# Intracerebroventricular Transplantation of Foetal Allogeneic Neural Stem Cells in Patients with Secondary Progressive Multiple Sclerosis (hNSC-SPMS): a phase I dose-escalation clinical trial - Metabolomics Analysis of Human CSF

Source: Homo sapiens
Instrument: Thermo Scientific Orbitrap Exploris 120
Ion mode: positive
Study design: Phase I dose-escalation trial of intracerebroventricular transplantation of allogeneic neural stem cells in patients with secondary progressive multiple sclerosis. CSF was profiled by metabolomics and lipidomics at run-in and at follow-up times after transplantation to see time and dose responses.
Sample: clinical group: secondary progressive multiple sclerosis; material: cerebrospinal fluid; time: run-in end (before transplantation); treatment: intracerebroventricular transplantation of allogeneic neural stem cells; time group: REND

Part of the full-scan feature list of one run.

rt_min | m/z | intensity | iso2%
2.36 | 343.2455 | 4.6e5 | -
2.36 | 314.3417 | 8.1e4 | -
2.36 | 579.1057 | 5.1e4 | -
2.36 | 640.4118 | 4.1e4 | -
2.37 | 294.2639 | 3.0e5 | -
2.37 | 211.1094 | 9.2e4 | -
2.37 | 431.3157 | 5.2e4 | -
2.37 | 111.5221 | 4.4e4 | -
2.37 | 289.1540 | 7.7e5 | -
2.37 | 277.2374 | 3.7e5 | -
2.37 | 249.1850 | 2.5e5 | -
2.37 | 330.1805 | 1.0e5 | -
2.37 | 312.2298 | 4.6e4 | -
2.37 | 99.0139 | 4.5e4 | -
2.38 | 241.1774 | 7.6e5 | -
2.38 | 235.1693 | 3.8e5 | -
2.38 | 219.1955 | 1.8e5 | -
2.38 | 355.2844 | 2.3e5 | -
2.38 | 487.0920 | 2.1e5 | -
2.38 | 381.2612 | 1.0e5 | -
2.38 | 349.2350 | 5.2e4 | -
2.38 | 678.4412 | 4.4e4 | -
2.38 | 687.4447 | 4.2e4 | -
2.38 | 664.4266 | 4.1e4 | -
2.38 | 577.1060 | 4.1e4 | -
2.38 | 296.2584 | 5.8e5 | -
2.38 | 917.1531 | 4.6e4 | 68
2.38 | 745.1537 | 4.0e4 | -
2.39 | 357.3000 | 3.7e5 | -
2.39 | 637.1091 | 2.9e5 | 32
2.39 | 339.2894 | 1.0e5 | -
2.39 | 375.3107 | 9.3e4 | -
2.39 | 669.2430 | 5.7e4 | -
2.39 | 278.2479 | 4.7e4 | -
2.39 | 632.1536 | 4.3e4 | -
2.39 | 465.2800 | 2.6e5 | -
2.39 | 556.8601 | 4.4e4 | -
2.39 | 601.2554 | 4.0e4 | -
2.39 | 533.2676 | 4.0e4 | -
2.40 | 124.0871 | 6.4e5 | -
